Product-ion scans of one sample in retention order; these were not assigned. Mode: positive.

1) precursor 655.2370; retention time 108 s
417.1333 : 162; 435.1398 : 223; 445.1216 : 110; 449.1570 : 145; 453.1516 : 133; 463.1360 : 428; 467.1690 : 722; 468.1726 : 167;
477.1526 : 232; 495.1631 : 999; 496.1696 : 191; 513.1750 : 769; 514.1815 : 160; 613.2292 : 118

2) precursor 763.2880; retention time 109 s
355.1511 : 131; 383.1467 : 999; 384.1541 : 165; 423.1433 : 128; 437.1634 : 102; 447.1316 : 115; 451.1373 : 135; 465.1506 : 193;
465.1883 : 234; 483.1618 : 239; 493.1485 : 128; 511.1579 : 199; 512.1616 : 128; 525.1746 : 190

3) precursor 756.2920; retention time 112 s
477.1527 : 82; 479.1671 : 151; 495.1604 : 73; 497.1880 : 98; 498.1851 : 68; 499.1976 : 68; 601.2065 : 209; 619.2164 : 999;
620.2175 : 254; 620.2358 : 118; 737.2911 : 123; 738.2645 : 65; 739.2547 : 70; 756.2911 : 427

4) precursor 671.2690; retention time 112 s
205.0828 : 530; 341.1194 : 738; 355.1339 : 542; 355.1548 : 469; 373.1411 : 763; 383.1406 : 556; 405.1700 : 887; 407.1792 : 653;
409.1608 : 999; 433.1487 : 448; 433.1624 : 855; 451.1734 : 783; 465.1870 : 470; 493.1854 : 993

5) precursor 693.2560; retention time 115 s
319.1347 : 290; 415.1514 : 369; 433.1618 : 398; 451.1712 : 345; 465.1890 : 999; 471.1827 : 369; 476.1715 : 336; 479.1689 : 497;
493.1826 : 466; 497.1794 : 406; 507.2004 : 939; 537.1875 : 688; 561.2303 : 725; 693.2494 : 964

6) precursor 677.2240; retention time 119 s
339.1566 : 39; 367.1521 : 78; 389.1371 : 23; 435.1420 : 83; 449.1576 : 116; 450.1620 : 19; 471.1791 : 999; 472.1822 : 169;
477.1536 : 66; 489.1897 : 17; 495.1642 : 50; 617.2018 : 56; 635.2136 : 31; 677.2242 : 288

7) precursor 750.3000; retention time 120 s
155.0672 : 999; 249.1266 : 420; 265.1214 : 471; 295.1299 : 650; 315.1278 : 437; 331.1275 : 783; 345.1440 : 406; 359.1266 : 541;
371.1232 : 416; 373.1447 : 393; 391.1510 : 763; 437.1546 : 715; 451.1745 : 728; 497.1793 : 603

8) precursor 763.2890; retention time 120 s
261.1253 : 595; 265.1191 : 594; 277.1171 : 999; 287.1034 : 539; 289.1193 : 697; 295.1290 : 470; 305.1176 : 608; 319.1345 : 866;
335.1248 : 575; 337.1385 : 739; 349.1053 : 516; 349.1290 : 508; 363.1223 : 471; 407.1478 : 478

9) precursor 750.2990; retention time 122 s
481.1848 : 31; 495.1599 : 32; 497.1780 : 104; 515.1917 : 41; 577.2032 : 36; 595.2184 : 133; 595.2556 : 72; 613.2325 : 62;
673.2522 : 37; 691.2501 : 71; 715.2601 : 71; 733.2682 : 999; 734.2693 : 274; 735.2814 : 54

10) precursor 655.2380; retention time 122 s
279.1350 : 176; 307.1307 : 190; 339.1565 : 152; 367.1516 : 999; 368.1552 : 168; 385.1627 : 524; 389.1360 : 895; 390.1395 : 210;
393.1304 : 351; 435.1425 : 308; 449.1569 : 332; 477.1541 : 287; 495.1641 : 187; 513.1735 : 290

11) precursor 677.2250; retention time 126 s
389.1397 : 91; 435.1420 : 245; 436.1441 : 86; 449.1579 : 340; 471.1804 : 179; 477.1530 : 519; 478.1583 : 119; 489.1898 : 83;
495.1654 : 193; 617.2033 : 802; 618.2064 : 187; 635.2111 : 229; 636.2148 : 85; 677.2255 : 999

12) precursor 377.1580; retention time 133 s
180.0814 : 29; 207.0755 : 23; 208.0805 : 40; 269.1052 : 896; 270.1071 : 119; 271.1115 : 24; 273.1247 : 28; 284.1164 : 999;
285.1230 : 890; 286.1270 : 93; 299.1267 : 83; 300.1338 : 104; 301.1375 : 16; 375.1551 : 22

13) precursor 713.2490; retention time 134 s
249.1229 : 317; 263.1055 : 340; 277.1207 : 767; 305.1151 : 769; 313.1192 : 305; 323.1242 : 332; 337.1419 : 394; 341.1124 : 429;
345.1084 : 317; 363.1211 : 327; 387.1206 : 323; 405.1334 : 558; 433.1290 : 999; 465.1494 : 360

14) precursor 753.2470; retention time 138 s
249.1246 : 640; 259.1057 : 518; 277.1218 : 698; 287.1044 : 999; 299.1071 : 641; 303.1002 : 486; 305.1160 : 870; 317.1193 : 545;
327.1003 : 569; 341.1190 : 481; 343.1281 : 441; 359.1249 : 463; 369.1098 : 508; 433.1283 : 946

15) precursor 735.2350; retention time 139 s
433.1269 : 134; 461.1223 : 500; 462.1262 : 91; 465.1530 : 284; 475.1379 : 196; 479.1334 : 206; 493.1486 : 999; 494.1497 : 148;
511.1591 : 404; 512.1616 : 71; 529.1703 : 166; 553.1714 : 88; 571.1802 : 158; 615.1876 : 76

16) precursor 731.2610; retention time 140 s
383.1487 : 216; 405.1297 : 263; 415.1147 : 250; 433.1253 : 999; 434.1295 : 201; 451.1365 : 549; 461.1208 : 959; 465.1541 : 935;
466.1482 : 201; 475.1394 : 240; 479.1318 : 705; 493.1466 : 869; 511.1616 : 547; 529.1663 : 205

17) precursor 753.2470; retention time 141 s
277.1184 : 278; 295.1277 : 242; 305.1132 : 336; 327.0996 : 268; 329.1127 : 304; 331.1325 : 275; 341.1136 : 256; 369.1067 : 348;
387.1208 : 353; 405.1325 : 444; 415.1129 : 247; 433.1266 : 999; 465.1495 : 302; 465.1629 : 265

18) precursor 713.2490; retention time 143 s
433.1262 : 202; 451.1364 : 94; 461.1215 : 818; 462.1232 : 146; 465.1546 : 246; 475.1389 : 209; 479.1304 : 333; 493.1486 : 999;
494.1591 : 119; 511.1596 : 388; 512.1629 : 96; 553.1713 : 203; 571.1820 : 207; 593.2013 : 145

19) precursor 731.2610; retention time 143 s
405.1281 : 405; 415.1153 : 350; 417.1255 : 387; 423.1431 : 405; 433.1407 : 349; 443.1046 : 426; 451.1368 : 587; 461.1231 : 999;
465.1495 : 824; 479.1294 : 731; 493.1386 : 356; 493.1558 : 476; 494.1425 : 498; 511.1611 : 544

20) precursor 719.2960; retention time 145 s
235.1104 : 466; 237.1231 : 499; 247.1093 : 484; 261.1251 : 999; 265.1180 : 616; 275.1058 : 470; 277.1214 : 668; 279.1332 : 584;
293.1134 : 444; 305.1158 : 641; 307.1276 : 848; 309.1476 : 452; 321.1461 : 615; 349.1405 : 551

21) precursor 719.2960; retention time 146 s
367.1512 : 128; 449.1961 : 567; 450.1963 : 158; 467.1734 : 133; 495.1629 : 164; 499.2031 : 119; 513.1750 : 144; 527.1855 : 293;
527.2009 : 111; 545.2015 : 999; 546.2018 : 253; 595.2192 : 126; 627.2463 : 629; 719.2911 : 509

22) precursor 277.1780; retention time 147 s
101.0565 : 90; 171.1361 : 999; 172.1375 : 140; 179.1036 : 74; 191.0760 : 80; 192.0868 : 74; 201.0467 : 132; 202.0502 : 68;
206.1105 : 73; 219.0732 : 164; 221.1146 : 70; 229.0988 : 72; 234.0992 : 74; 235.1289 : 70

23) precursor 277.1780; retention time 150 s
154.0732 : 44; 171.1366 : 999; 172.1315 : 49; 172.1407 : 201; 174.0611 : 121; 190.0769 : 51; 194.1040 : 46; 201.0443 : 190;
201.1315 : 41; 202.0798 : 44; 203.0878 : 75; 206.1073 : 132; 232.0907 : 55; 239.1758 : 48

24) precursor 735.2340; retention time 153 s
291.0991 : 47; 319.1300 : 81; 365.1371 : 62; 459.1783 : 142; 475.1378 : 129; 487.1743 : 961; 488.1770 : 146; 493.1484 : 219;
505.1840 : 74; 529.1854 : 101; 535.1592 : 64; 615.1870 : 110; 633.1968 : 52; 735.2311 : 999

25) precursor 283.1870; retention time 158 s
142.0638 : 26; 152.0585 : 49; 157.1028 : 999; 158.1064 : 51; 159.8314 : 27; 167.0935 : 35; 169.0990 : 29; 171.1348 : 145;
172.1371 : 26; 183.1119 : 41; 193.0923 : 36; 211.1122 : 139; 213.0429 : 33; 240.0900 : 56

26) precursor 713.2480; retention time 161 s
291.0999 : 89; 305.1144 : 220; 319.1300 : 120; 337.1430 : 116; 347.1266 : 113; 355.1508 : 197; 365.1346 : 85; 383.1473 : 999;
384.1505 : 153; 433.1247 : 224; 447.1417 : 297; 475.1366 : 198; 493.1485 : 178; 511.1564 : 136

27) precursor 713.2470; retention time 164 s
305.1152 : 163; 337.1405 : 119; 363.1220 : 144; 365.1354 : 137; 377.1364 : 151; 405.1335 : 215; 415.1143 : 147; 425.1568 : 120;
433.1274 : 664; 447.1420 : 999; 448.1469 : 112; 475.1351 : 112; 493.1455 : 199; 511.1581 : 320

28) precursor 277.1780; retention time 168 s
164.1039 : 60; 171.1350 : 999; 171.1407 : 330; 171.1640 : 62; 172.1373 : 95; 193.1010 : 123; 198.0674 : 74; 201.0388 : 74;
201.0458 : 159; 204.0813 : 83; 217.0964 : 105; 222.0467 : 65; 237.0650 : 123; 264.0539 : 67

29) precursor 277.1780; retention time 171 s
73.0272 : 74; 143.0835 : 80; 171.0332 : 137; 171.1366 : 999; 172.1398 : 80; 179.1071 : 78; 181.1026 : 64; 201.0379 : 74;
201.0500 : 78; 204.0884 : 57; 206.1039 : 82; 219.0845 : 68; 219.1172 : 59; 235.1135 : 107

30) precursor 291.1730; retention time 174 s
143.0842 : 130; 145.0981 : 191; 147.0793 : 136; 149.0942 : 89; 157.0990 : 223; 159.0783 : 105; 159.1164 : 143; 161.0939 : 254;
163.1095 : 107; 171.1126 : 84; 171.1358 : 999; 217.1582 : 84; 249.1464 : 112; 273.1837 : 189

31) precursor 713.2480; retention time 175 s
323.1236 : 121; 363.1205 : 199; 377.1372 : 327; 383.1458 : 115; 389.1340 : 110; 401.1582 : 116; 405.1338 : 267; 415.1123 : 201;
419.1447 : 118; 433.1269 : 559; 447.1407 : 999; 448.1473 : 176; 493.1473 : 126; 511.1584 : 210

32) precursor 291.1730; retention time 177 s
171.1036 : 51; 171.1353 : 290; 217.1552 : 172; 255.1755 : 59; 273.1826 : 999; 274.1848 : 162; 277.1985 : 78

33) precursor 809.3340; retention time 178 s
493.1501 : 154; 511.1572 : 310; 529.1709 : 324; 589.1933 : 140; 611.2113 : 121; 653.2266 : 171; 671.2337 : 681; 672.2370 : 193;
673.2476 : 151; 689.2458 : 192; 773.3028 : 999; 774.3074 : 358; 791.3110 : 487; 792.3168 : 172

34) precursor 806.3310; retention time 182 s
401.1956 : 393; 465.1505 : 521; 471.1996 : 489; 487.1967 : 344; 493.1479 : 999; 511.1626 : 483; 515.1919 : 521; 533.1960 : 573;
547.2167 : 698; 611.2137 : 387; 637.2285 : 512; 693.2531 : 630; 753.2776 : 793; 754.2858 : 333

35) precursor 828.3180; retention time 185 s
365.1327 : 727; 465.1526 : 734; 493.1396 : 638; 493.1563 : 661; 494.1522 : 527; 511.1630 : 787; 715.2221 : 621; 715.2421 : 921;
735.2107 : 867; 737.2248 : 762; 775.2603 : 999; 795.2108 : 633; 795.2332 : 500; 797.2420 : 559

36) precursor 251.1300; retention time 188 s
165.0688 : 22; 167.0748 : 17; 180.0788 : 225; 181.0830 : 43; 182.0912 : 16; 190.0629 : 30; 191.0700 : 108; 192.0776 : 55;
193.0714 : 11; 193.0845 : 38; 206.0776 : 18; 207.0884 : 226; 208.0968 : 999; 209.1013 : 100

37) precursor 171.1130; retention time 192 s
72.9392 : 306; 87.9398 : 999; 90.0446 : 322; 96.9616 : 338; 101.0644 : 306; 109.1019 : 306; 128.0575 : 322; 141.0524 : 612;
141.0666 : 709; 143.0821 : 306; 145.0671 : 322; 155.0847 : 329; 155.0923 : 354; 171.1157 : 403

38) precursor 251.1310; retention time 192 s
152.0575 : 14; 153.0686 : 12; 165.0663 : 29; 167.0717 : 12; 180.0786 : 238; 181.0838 : 42; 190.0620 : 13; 191.0694 : 80;
192.0773 : 69; 193.0874 : 23; 206.0825 : 14; 207.0887 : 213; 208.0968 : 999; 209.1015 : 111

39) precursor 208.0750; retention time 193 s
139.0479 : 114; 150.0415 : 147; 151.0518 : 262; 152.0593 : 999; 153.0584 : 134; 153.0665 : 172; 163.0516 : 659; 164.0488 : 129;
164.0581 : 255; 165.0655 : 113; 178.0608 : 129; 189.0513 : 234; 190.0642 : 312; 191.0666 : 103

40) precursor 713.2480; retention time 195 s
383.1471 : 191; 433.1275 : 36; 447.1415 : 63; 465.1523 : 174; 465.1891 : 73; 475.1377 : 154; 493.1482 : 410; 494.1524 : 68;
511.1580 : 68; 535.1581 : 148; 575.1935 : 44; 593.1996 : 48; 653.2244 : 48; 713.2459 : 999

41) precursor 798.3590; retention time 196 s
349.1242 : 313; 387.1171 : 250; 405.1277 : 251; 423.1389 : 451; 427.1693 : 342; 441.1631 : 252; 455.1686 : 999; 465.1494 : 267;
473.1799 : 683; 483.1573 : 406; 487.1947 : 384; 497.1785 : 245; 515.1893 : 314; 533.2037 : 422

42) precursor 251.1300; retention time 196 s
141.0685 : 126; 152.0606 : 530; 153.0600 : 118; 153.0713 : 173; 163.0517 : 205; 164.0573 : 174; 165.0688 : 283; 166.0595 : 308;
180.0789 : 999; 190.0616 : 314; 191.0660 : 124; 191.0785 : 161; 205.0762 : 155; 207.0890 : 201

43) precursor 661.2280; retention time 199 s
339.1553 : 176; 355.1504 : 108; 419.1493 : 89; 433.1640 : 199; 461.1593 : 390; 461.1936 : 329; 462.1598 : 114; 479.1682 : 142;
505.1855 : 184; 539.2057 : 118; 583.1944 : 124; 585.2100 : 103; 619.2161 : 112; 661.2295 : 999

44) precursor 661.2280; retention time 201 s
443.1680 : 5; 601.2074 : 6; 661.2300 : 999

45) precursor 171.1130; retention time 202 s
71.9179 : 363; 88.9306 : 436; 89.9420 : 963; 96.9603 : 999; 112.9608 : 654; 129.0627 : 327; 129.0890 : 345; 131.0646 : 345;
143.0886 : 381; 147.1140 : 490; 152.0596 : 399; 153.0651 : 399; 155.0809 : 364; 158.0764 : 399

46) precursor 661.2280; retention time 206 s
365.1356 : 526; 383.1464 : 347; 401.1357 : 328; 419.1463 : 193; 433.1631 : 641; 461.1582 : 999; 462.1628 : 180; 479.1692 : 887;
487.1741 : 288; 497.1806 : 805; 505.1856 : 295; 523.1953 : 806; 565.2070 : 269; 661.2295 : 816

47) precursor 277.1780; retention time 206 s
171.1349 : 999; 172.1392 : 117; 177.0694 : 47; 181.1059 : 71; 191.0863 : 205; 192.0913 : 71; 201.0397 : 340; 201.0535 : 69;
202.0723 : 49; 203.0860 : 77; 207.0840 : 73; 219.0826 : 77; 234.0944 : 62; 236.0826 : 86

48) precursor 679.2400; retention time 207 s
249.1248 : 466; 257.0794 : 690; 277.1200 : 679; 278.1274 : 286; 289.1151 : 330; 295.1292 : 307; 305.1151 : 999; 306.1208 : 340;
309.1384 : 384; 327.1356 : 330; 355.1299 : 264; 373.1400 : 416; 401.1313 : 479; 419.1422 : 318

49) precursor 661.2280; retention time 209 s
337.1412 : 225; 365.1353 : 489; 383.1473 : 434; 401.1354 : 292; 419.1456 : 206; 433.1640 : 596; 461.1581 : 689; 479.1681 : 860;
487.1744 : 314; 497.1786 : 999; 498.1835 : 200; 523.1953 : 951; 524.1992 : 203; 565.2063 : 368

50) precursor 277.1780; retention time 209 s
145.9343 : 46; 162.1017 : 48; 171.1349 : 999; 172.1421 : 41; 178.0772 : 108; 180.1072 : 41; 191.0850 : 42; 193.0969 : 44;
201.0437 : 274; 203.0824 : 45; 205.0987 : 78; 206.1085 : 63; 217.0991 : 44; 261.0945 : 44

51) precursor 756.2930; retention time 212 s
483.1614 : 15; 497.1800 : 167; 498.1821 : 35; 515.1907 : 272; 516.1960 : 41; 591.2242 : 26; 619.2190 : 952; 620.2216 : 198;
621.2202 : 21; 637.2279 : 15; 679.2405 : 29; 721.2525 : 90; 722.2521 : 31; 756.2886 : 999

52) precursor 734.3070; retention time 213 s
359.1099 : 92; 423.1427 : 158; 437.1576 : 155; 443.1320 : 127; 451.1719 : 76; 455.1679 : 89; 465.1534 : 369; 469.1860 : 219;
483.1643 : 320; 497.1800 : 999; 498.1817 : 204; 515.1902 : 836; 516.1927 : 183; 597.2358 : 80

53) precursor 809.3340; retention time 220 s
407.1424 : 214; 451.1442 : 348; 469.1437 : 471; 479.1298 : 680; 483.1639 : 423; 493.1471 : 999; 497.1445 : 414; 501.1714 : 229;
511.1550 : 945; 512.1586 : 235; 529.1725 : 728; 530.1733 : 208; 589.1879 : 277; 653.2260 : 446

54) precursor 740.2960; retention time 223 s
463.1774 : 16; 481.1870 : 48; 507.2022 : 13; 525.2115 : 59; 526.2142 : 13; 549.2165 : 18; 585.2089 : 31; 603.2231 : 999;
604.2271 : 199; 605.2197 : 11; 605.2396 : 12; 740.2918 : 100

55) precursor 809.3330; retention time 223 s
451.1381 : 596; 452.1433 : 200; 465.1576 : 233; 469.1446 : 280; 479.1299 : 757; 480.1360 : 194; 483.1630 : 465; 493.1468 : 999;
497.1455 : 749; 511.1556 : 996; 529.1661 : 838; 530.1708 : 323; 653.2319 : 212; 671.2341 : 267

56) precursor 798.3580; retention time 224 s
307.0938 : 425; 359.1216 : 412; 369.1581 : 400; 395.1472 : 565; 405.1310 : 397; 411.1803 : 470; 427.1717 : 710; 437.1598 : 489;
455.1691 : 999; 473.1776 : 741; 483.1657 : 644; 487.1888 : 507; 515.1954 : 475; 533.2012 : 400

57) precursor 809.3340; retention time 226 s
493.1496 : 122; 511.1583 : 197; 529.1704 : 224; 571.1815 : 87; 653.2258 : 204; 671.2346 : 468; 672.2358 : 161; 673.2487 : 87;
689.2498 : 146; 755.2920 : 431; 773.3040 : 999; 774.3088 : 395; 791.3132 : 240; 792.3195 : 110

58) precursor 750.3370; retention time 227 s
369.1682 : 420; 385.1629 : 287; 387.1759 : 241; 403.1761 : 357; 429.1923 : 403; 430.1978 : 281; 463.1921 : 249; 481.1813 : 313;
487.2318 : 978; 499.1970 : 341; 513.1814 : 286; 513.2094 : 999; 514.2097 : 251; 531.1868 : 258

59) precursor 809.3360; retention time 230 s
493.1475 : 78; 511.1583 : 163; 529.1689 : 110; 589.1938 : 53; 611.2137 : 47; 653.2244 : 115; 671.2365 : 222; 672.2409 : 59;
689.2403 : 56; 755.2933 : 999; 756.2968 : 289; 773.3047 : 872; 774.3076 : 232; 791.3149 : 123

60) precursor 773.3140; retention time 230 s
339.1561 : 125; 369.1696 : 280; 429.1883 : 202; 433.1277 : 258; 451.1362 : 183; 461.1208 : 209; 465.1528 : 350; 479.1327 : 417;
481.1826 : 182; 493.1504 : 338; 509.2159 : 999; 510.2190 : 445; 511.1632 : 282; 513.2121 : 528

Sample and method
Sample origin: Swietenia macrophylla
MS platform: Xevo G2-S QTof
Run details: extract: dichloromethane extract, C18 SPE cleaned; material: leaves; method: UPLC Xevo G2-S QTof, ESI positive, DDA, BEH C18
Study: Propagating annotations of molecular networks using isolated standard: The case study of the Swietenia macrophylla
Keywords: phragmalin, limonoids
